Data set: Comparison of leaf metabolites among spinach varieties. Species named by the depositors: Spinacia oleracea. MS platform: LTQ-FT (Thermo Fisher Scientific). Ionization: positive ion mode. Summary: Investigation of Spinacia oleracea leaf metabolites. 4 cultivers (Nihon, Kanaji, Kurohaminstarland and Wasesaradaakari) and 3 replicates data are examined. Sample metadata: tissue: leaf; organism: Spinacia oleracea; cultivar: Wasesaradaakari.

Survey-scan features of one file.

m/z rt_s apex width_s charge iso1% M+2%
304.150 3100 2.3e4 22 - - -
956.631 3101 2.3e4 24 - - -
758.560 3101 1.2e4 20 - - -
117.590 3101 6.0e3 20 - - -
871.497 3104 6.5e3 32 - - -
615.498 3106 8.5e3 15 - - -
1100.713 3107 2.2e4 47 - - -
382.029 3107 1.4e4 43 - - -
235.165 3107 1.3e4 28 - - -
873.539 3107 5.5e3 9 - - -
304.646 3107 4.7e3 21 - - -
666.603 3109 3.2e4 235 - - -
469.354 3109 1.6e4 84 - - -
188.019 3110 1.2e4 17 - - -
610.266 3110 6.4e3 11 - - -
376.030 3113 2.8e4 49 1 21 91
1088.635 3113 1.6e4 12 - - -
727.363 3113 1.3e4 20 - - -
394.322 3113 8.3e3 24 - - -
1118.662 3113 5.8e3 23 - - -
394.313 3116 8.5e3 14 - - -
266.232 3119 1.4e4 21 - - -
249.181 3119 1.4e4 20 - - -
608.267 3119 8.6e3 30 - - -
188.017 3119 5.4e3 62 - - -
553.261 3121 1.4e4 68 - - -
1214.780 3121 1.1e4 39 - - -
610.294 3121 9.9e3 11 - - -
1219.778 3121 9.3e3 17 - - -
742.538 3121 8.7e3 34 - - -
699.596 3121 7.0e3 23 - - -
117.590 3121 5.4e3 20 - - -
189.018 3122 9.1e3 25 - - -
612.208 3122 8.3e3 76 - - -
1140.595 3122 3.7e3 16 - - -
700.535 3124 1.4e4 19 1 47 -
435.780 3124 6.6e3 72 - - -
1142.662 3124 5.5e3 19 - - -
379.031 3124 3.9e3 58 - - -
610.305 3124 3.8e3 11 - - -
1218.776 3126 1.1e4 16 - - -
1123.711 3126 8.8e3 16 - - -
599.409 3127 2.2e4 31 1 35 -
617.420 3127 1.7e4 30 1 43 -
780.526 3127 1.3e4 26 - - -
188.019 3127 1.1e4 9 - - -
1106.671 3127 9.1e3 70 - - -
188.017 3127 6.5e3 47 - - -
810.433 3129 6.7e3 43 - - -
782.536 3129 3.8e3 17 - - -
376.030 3130 2.7e4 38 - - -
609.264 3130 2.1e4 82 1 30 -
419.294 3130 1.3e4 11 - - -
778.510 3130 1.0e4 13 - - -
304.641 3130 8.3e3 60 - - -
189.018 3130 7.5e3 33 - - -
570.324 3130 6.9e3 9 - - -
745.488 3130 4.3e3 9 - - -
401.284 3132 4.3e4 11 1 35 -
583.414 3132 2.3e4 24 1 30 -
783.465 3132 1.1e4 16 - - -
188.020 3132 9.9e3 16 - - -
352.244 3132 5.5e3 20 - - -
871.612 3133 1.4e4 51 - - -
402.810 3133 1.3e4 45 - - -
619.436 3133 1.2e4 16 - - -
553.595 3133 9.8e3 59 - - -
585.450 3133 8.0e3 8 - - -
435.792 3133 7.4e3 36 - - -
117.590 3133 5.5e3 18 - - -
792.526 3135 5.6e3 13 - - -
601.425 3137 2.1e4 23 1 52 -
1122.644 3137 8.8e3 52 - - -
873.602 3137 5.6e3 45 - - -
984.855 3137 5.0e3 26 - - -
585.431 3140 2.5e4 18 1 29 -
1286.167 3140 1.4e4 92 1 98 -
740.521 3140 5.6e3 15 - - -
304.644 3140 5.5e3 13 - - -
584.423 3142 1.8e4 26 - - -
683.074 3142 1.1e4 82 1 51 -
403.312 3142 6.4e3 25 - - -
304.641 3145 8.3e3 56 - - -
236.177 3145 3.7e3 24 - - -
607.255 3147 2.8e4 12 1 27 -
303.646 3147 3.0e3 10 - - -
394.325 3148 8.9e3 20 - - -
570.324 3148 5.8e3 12 - - -
117.590 3148 4.8e3 8 - - -
1140.592 3150 3.7e3 18 - - -
714.566 3152 5.8e3 27 - - -
607.264 3155 1.4e4 12 - - -
683.575 3155 1.2e4 12 - - -
970.610 3155 9.1e3 9 - - -
872.534 3157 1.9e4 90 - - -
381.035 3157 1.8e4 28 - - -
117.590 3157 5.9e3 17 - - -
304.646 3157 3.1e3 10 - - -
1125.684 3158 4.0e4 187 - - -
1123.613 3158 1.3e4 152 - - -
376.130 3158 2.6e3 20 - - -
435.796 3160 3.8e3 30 - - -
377.034 3160 3.3e3 24 - - -
435.788 3162 1.0e4 43 2 56 -
1114.728 3162 6.9e3 110 - - -
983.853 3162 5.7e3 9 2 133 -
435.775 3162 5.6e3 61 - - -
469.353 3164 1.4e4 33 1 50 -
872.616 3164 6.5e3 67 - - -
756.522 3164 4.7e3 20 - - -
378.046 3164 4.4e3 20 - - -
871.531 3165 3.3e4 99 - - -
874.583 3165 1.4e4 101 - - -
1101.719 3165 1.0e4 14 - - -
266.232 3165 9.9e3 9 - - -
117.590 3165 4.8e3 21 - - -
376.031 3167 3.6e4 31 - - -
378.030 3167 2.2e4 28 - - -
765.533 3167 6.9e3 29 - - -
1201.766 3169 9.8e3 25 - - -
436.282 3169 4.0e3 8 - - -
249.181 3170 1.2e4 71 - - -
1219.778 3170 6.4e3 19 - - -
1115.731 3170 6.2e3 44 - - -
608.267 3170 6.1e3 26 - - -
379.038 3172 3.8e4 15 - - -
699.595 3172 7.6e3 59 - - -
280.248 3174 6.2e3 37 - - -
394.334 3174 5.5e3 18 - - -
1125.619 3174 3.6e3 20 - - -
304.637 3174 3.6e3 19 - - -
1133.740 3175 7.1e3 66 - - -
570.325 3175 5.2e3 16 - - -
379.038 3177 4.5e4 44 - - -
188.019 3177 9.7e3 32 - - -
871.497 3177 7.0e3 45 - - -
610.295 3179 7.0e3 15 - - -
982.646 3182 6.9e3 12 - - -
610.268 3182 4.9e3 34 - - -
189.018 3182 4.8e3 14 - - -
380.038 3182 4.6e3 15 - - -
379.031 3182 3.3e3 19 - - -
235.165 3183 9.5e3 16 - - -
303.642 3183 4.6e3 9 - - -
382.029 3185 1.3e4 37 - - -
1215.565 3185 8.1e3 16 - - -
117.590 3185 5.1e3 18 - - -
872.500 3185 3.8e3 50 - - -
615.416 3185 3.8e3 11 - - -
303.647 3186 8.6e3 25 - - -
810.433 3186 5.9e3 30 - - -
639.401 3190 1.4e4 24 - - -
655.376 3190 9.4e3 32 - - -
608.277 3190 8.5e3 21 - - -
608.306 3190 7.1e3 8 - - -
299.700 3190 5.9e3 16 - - -
619.427 3191 1.7e4 16 - - -
617.431 3191 8.2e3 19 - - -
308.711 3191 7.9e3 13 - - -
617.401 3193 1.2e4 19 1 45 -
756.519 3193 3.5e3 13 - - -
1357.795 3194 7.0e3 23 - - -
235.165 3196 1.4e4 18 - - -
1225.694 3196 1.4e4 22 1 72 -
299.707 3196 8.8e3 24 - - -
599.438 3196 5.9e3 21 - - -
236.177 3196 4.1e3 64 - - -
299.705 3198 2.2e4 18 2 40 -
771.502 3198 1.9e4 31 1 64 -
376.031 3198 1.8e4 16 - - -
788.479 3198 1.2e4 23 - - -
188.019 3198 9.3e3 15 - - -
299.701 3198 8.4e3 13 2 42 -
766.514 3198 7.1e3 23 1 78 -
299.710 3198 7.0e3 19 - - -
1124.717 3198 5.6e3 29 - - -
617.439 3198 5.0e3 12 - - -
618.434 3198 4.4e3 10 - - -
780.562 3199 3.2e4 27 1 52 -
235.182 3199 1.9e4 8 - - -
749.520 3199 1.1e4 21 1 62 -
1124.546 3199 4.3e3 8 - - -
587.467 3201 2.2e4 18 - - -
1358.801 3201 7.9e3 16 - - -
394.237 3201 5.8e3 15 - - -
767.550 3203 4.5e4 24 1 31 -
379.032 3203 3.0e3 10 - - -
787.476 3204 2.3e4 31 - - -
684.076 3204 5.2e3 13 - - -
1139.591 3204 3.6e3 10 - - -
455.399 3206 6.2e3 12 - - -
608.267 3206 4.9e3 13 - - -
266.232 3208 1.6e4 50 - - -
588.470 3208 6.5e3 8 - - -
653.572 3208 5.8e3 26 - - -
380.040 3208 3.4e3 23 - - -
541.280 3209 5.5e3 10 - - -
435.289 3211 1.3e4 20 - - -
1288.172 3211 8.1e3 40 - - -
236.180 3211 6.7e3 10 - - -
394.317 3211 3.9e3 15 - - -
873.602 3212 3.7e3 21 - - -
382.029 3214 1.2e4 30 - - -
633.414 3214 9.8e3 30 - - -
780.526 3214 9.6e3 16 - - -
984.355 3214 6.1e3 21 - - -
583.397 3214 5.7e3 13 - - -
378.046 3214 4.9e3 23 - - -
610.265 3214 4.3e3 10 - - -
565.404 3216 3.1e4 15 1 56 -
600.396 3216 1.6e4 15 - - -
299.701 3216 7.8e3 13 - - -
649.411 3216 5.9e3 8 - - -
583.424 3216 5.3e3 21 - - -
188.021 3216 3.6e3 12 - - -
235.182 3217 1.9e4 10 - - -
280.248 3217 5.6e3 43 - - -
1201.767 3219 8.0e3 39 - - -
304.641 3219 6.5e3 26 - - -
612.208 3222 6.7e3 27 - - -
1139.589 3222 4.2e3 12 - - -
266.232 3224 9.7e3 27 - - -
1495.701 3224 9.1e3 65 - - -
608.267 3224 6.5e3 24 - - -
117.590 3224 5.8e3 32 - - -
1115.733 3224 5.0e3 18 - - -
601.399 3224 4.1e3 17 - - -
984.854 3226 6.1e3 15 - - -
236.186 3226 4.2e3 65 - - -
612.289 3226 4.2e3 15 - - -
811.918 3227 9.4e3 24 - - -
188.019 3227 9.2e3 10 - - -
189.019 3227 7.4e3 15 - - -
873.538 3227 7.3e3 20 - - -
1218.776 3227 6.0e3 31 - - -
470.357 3227 4.9e3 13 - - -
540.612 3229 1.9e4 17 - - -
683.575 3229 1.1e4 38 - - -
764.530 3229 8.2e3 18 - - -
402.811 3229 7.8e3 37 - - -
1103.702 3229 5.5e3 20 - - -
609.264 3231 1.3e4 15 1 36 -
553.261 3231 8.6e3 38 3 71 -
304.641 3231 6.5e3 25 - - -
189.017 3231 6.5e3 44 - - -
871.593 3232 1.5e4 12 - - -
479.409 3232 1.1e4 24 - - -
600.397 3232 4.6e3 19 - - -
653.571 3234 6.0e3 12 - - -
810.882 3234 3.8e3 27 - - -
380.039 3236 5.2e3 32 - - -
235.182 3237 2.1e4 7 - - -
616.422 3237 2.6e3 12 - - -
813.492 3239 2.3e4 20 - - -
871.497 3241 3.9e3 28 - - -
188.019 3243 9.9e3 46 - - -
376.043 3244 1.5e4 16 - - -
728.534 3244 8.9e3 18 2 79 -
727.363 3244 6.6e3 29 - - -
1114.728 3244 5.8e3 41 - - -
813.454 3244 2.5e3 11 - - -
1383.809 3246 2.0e4 39 1 82 -
792.528 3246 1.6e4 47 1 39 -
808.585 3246 1.1e4 41 - - -
1115.732 3246 8.7e3 11 - - -
380.028 3246 7.9e3 27 - - -
407.245 3248 2.5e4 9 - - -
792.545 3248 1.3e4 18 - - -
846.593 3248 8.2e3 36 - - -
235.165 3248 5.3e3 16 - - -
396.283 3248 4.1e3 11 - - -
795.513 3250 1.1e4 34 - - -
1182.778 3252 1.1e4 27 - - -
795.011 3253 2.3e4 30 - - -
699.596 3253 8.0e3 25 - - -
614.471 3253 4.1e3 17 - - -
862.525 3253 3.0e3 23 - - -
776.540 3255 2.5e4 28 - - -
1152.564 3255 1.4e4 34 - - -
876.621 3255 1.4e4 32 1 62 -
565.404 3255 1.1e4 13 1 58 -
1009.711 3255 1.0e4 25 1 54 -
585.451 3255 7.7e3 34 - - -
602.429 3255 6.0e3 10 - - -
1154.565 3255 4.0e3 29 - - -
747.506 3255 3.7e3 17 - - -
862.606 3257 3.6e4 25 1 53 -
407.746 3257 1.9e4 30 - - -
584.418 3257 1.3e4 15 - - -
859.605 3257 1.2e4 23 - - -
1151.572 3257 8.6e3 27 - - -
567.420 3257 5.8e3 10 - - -
583.401 3257 3.1e3 13 - - -
792.614 3257 1.7e3 15 - - -
1287.173 3259 4.7e3 13 - - -
1181.774 3261 8.2e3 28 2 171 -
834.575 3261 5.7e3 17 - - -
306.747 3261 2.3e3 10 - - -
892.616 3263 1.7e4 23 1 53 -
1150.568 3263 1.3e4 30 - - -
845.590 3263 1.2e4 34 - - -
613.465 3263 1.1e4 28 - - -
860.609 3263 5.6e3 17 - - -
613.502 3263 5.6e3 27 - - -
864.612 3263 5.5e3 19 - - -
235.165 3263 4.9e3 18 - - -
718.599 3263 4.0e3 21 - - -
408.248 3263 3.7e3 12 - - -
797.518 3265 2.2e4 23 1 60 -
794.510 3265 2.1e4 32 - - -
615.490 3265 1.3e4 30 - - -
654.509 3265 1.1e4 32 1 40 -
1200.766 3265 9.6e3 37 - - -
379.038 3267 2.9e4 18 - - -
794.569 3267 1.9e4 41 - - -
1132.739 3267 1.5e4 51 1 68 28
820.594 3267 1.4e4 36 1 70 -
1146.755 3267 6.2e3 12 - - -
282.279 3267 6.2e3 10 - - -
1103.703 3267 5.5e3 27 - - -
595.473 3267 5.1e3 29 - - -
728.535 3269 8.1e3 23 - - -
1385.816 3269 7.7e3 30 - - -
608.268 3269 6.2e3 23 - - -
833.589 3269 4.7e3 27 - - -
407.746 3271 9.9e3 18 - - -
1198.181 3271 7.2e3 27 - - -
806.562 3271 6.6e3 30 - - -
396.282 3271 4.8e3 14 - - -
236.177 3271 2.3e3 13 - - -
378.020 3273 2.2e3 21 - - -
814.495 3275 1.1e4 37 - - -
382.029 3275 9.6e3 32 - - -
873.603 3275 3.0e3 10 - - -
394.327 3277 5.3e3 15 - - -
926.584 3279 1.3e4 25 - - -
378.030 3281 2.0e4 14 - - -
653.572 3281 6.8e3 49 - - -
1123.712 3281 5.8e3 14 - - -
1495.694 3282 1.0e4 51 - - -
394.312 3282 8.2e3 12 - - -
810.398 3282 7.3e3 8 - - -
1122.644 3282 4.6e3 47 - - -
609.264 3285 1.4e4 27 - - -
927.587 3285 9.4e3 24 - - -
683.074 3285 7.3e3 26 - - -
1105.669 3287 1.1e4 51 - - -
1039.489 3287 6.4e3 12 - - -
1139.652 3288 2.9e4 37 1 63 35
1121.640 3288 1.1e4 29 - - -
1123.614 3288 9.8e3 32 1 74 -
1114.727 3288 9.1e3 10 - - -
806.542 3288 7.2e3 49 - - -
402.811 3288 7.1e3 22 - - -
117.590 3288 5.3e3 28 - - -
792.545 3288 5.1e3 12 - - -
266.232 3290 9.3e3 34 - - -
236.182 3290 6.7e3 16 - - -
236.180 3290 5.3e3 35 - - -
1271.724 3293 7.3e3 20 - - -
394.318 3293 7.2e3 34 - - -
871.555 3295 1.2e4 8 - - -
1286.167 3295 8.9e3 24 - - -
1126.686 3295 8.2e3 37 - - -
740.522 3295 8.1e3 14 - - -
249.181 3295 7.4e3 24 - - -
807.546 3295 4.5e3 36 - - -
750.522 3297 1.3e4 20 - - -
188.018 3299 8.3e3 52 - - -
189.017 3299 6.7e3 39 - - -
117.590 3299 4.1e3 29 - - -
540.599 3303 1.3e4 21 3 58 -
541.282 3305 4.5e4 27 - - -
553.262 3305 3.5e4 42 - - -
810.432 3305 1.6e4 8 - - -
188.019 3305 1.3e4 15 - - -
852.393 3305 9.5e3 15 2 92 -
380.023 3305 7.7e3 10 - - -
545.944 3305 6.4e3 19 - - -
188.017 3305 6.1e3 43 - - -
377.032 3305 5.4e3 10 - - -
382.029 3308 1.9e4 42 - - -
189.018 3308 1.2e4 28 - - -
304.637 3308 9.1e3 11 - - -
470.357 3308 5.6e3 14 - - -
305.143 3308 3.8e3 21 - - -
376.023 3310 6.7e3 15 - - -
547.935 3312 6.3e3 32 - - -
208.039 3312 5.1e3 13 - - -
394.304 3314 5.5e3 13 - - -
377.047 3314 5.2e3 12 - - -
379.031 3314 3.9e3 25 - - -
551.853 3316 5.6e3 19 - - -
405.460 3316 4.7e3 28 - - -
405.205 3316 3.1e3 17 - - -
188.019 3318 1.6e4 32 - - -
610.267 3318 1.1e4 43 - - -
304.637 3318 8.8e3 10 2 42 -
844.459 3318 5.5e3 15 - - -
381.036 3320 2.6e4 36 1 10 -
